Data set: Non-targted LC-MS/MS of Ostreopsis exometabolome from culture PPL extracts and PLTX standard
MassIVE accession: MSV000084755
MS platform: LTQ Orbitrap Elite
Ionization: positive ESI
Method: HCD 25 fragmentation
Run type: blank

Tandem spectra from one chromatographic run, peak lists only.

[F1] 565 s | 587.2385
# mz	relative abundance
243.1202	22
259.1148	8
287.1461	12
421.2197	26
435.2344	10
449.2506	12
459.0988	45
460.1004	6
461.0972	14
463.2666	6
477.2859	6
499.1301	45
500.1337	10
501.1273	16
505.3118	6
515.2966	5
531.3069	8
545.3220	5
585.2413	89
585.3176	19
587.2379	999

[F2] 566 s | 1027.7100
# mz	relative abundance
1027.7104	999

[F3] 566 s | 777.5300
# mz	relative abundance
123.0796	8
417.2233	23
418.2244	6
777.5334	999

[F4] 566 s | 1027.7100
# mz	relative abundance
969.6716	5
1027.7109	999

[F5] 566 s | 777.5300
# mz	relative abundance
735.4863	395
736.4896	36
777.5339	999

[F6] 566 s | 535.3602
# mz	relative abundance
532.8414	7
533.1358	5
533.3240	121
533.3809	134
535.3607	999

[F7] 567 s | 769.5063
# mz	relative abundance
55.9718	9
71.0633	8
110.8990	10
168.8571	14
180.0197	8
188.1048	11
203.7790	9
205.1762	8
213.7770	8
215.9844	9
289.1169	8
353.6565	9
355.6771	9
363.9422	9
368.0822	10
478.1257	10
570.1649	9
766.5082	9
767.2497	33
767.4701	88
769.5065	999

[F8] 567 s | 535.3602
# mz	relative abundance
213.1099	60
285.1668	99
301.1617	51
405.2614	51
423.2352	237
463.2656	54
533.3947	191
535.3604	999

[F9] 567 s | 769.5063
# mz	relative abundance
271.1506	6
299.1808	9
315.1768	9
329.1920	8
343.2090	15
359.2044	8
387.2318	10
403.2279	9
431.2603	34
447.2539	15
475.2849	9
491.2818	13
519.3124	72
535.3073	27
563.3372	14
657.3791	28
697.4146	34
709.2481	38
710.2463	9
711.4376	5
749.3763	18
767.5059	60
769.5060	999

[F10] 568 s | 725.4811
# mz	relative abundance
725.4810	999

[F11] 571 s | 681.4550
# mz	relative abundance
515.2993	24
678.4840	92
679.4890	299
681.4540	999

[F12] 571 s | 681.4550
# mz	relative abundance
431.2606	27
569.3283	20
679.4828	134
681.4539	999
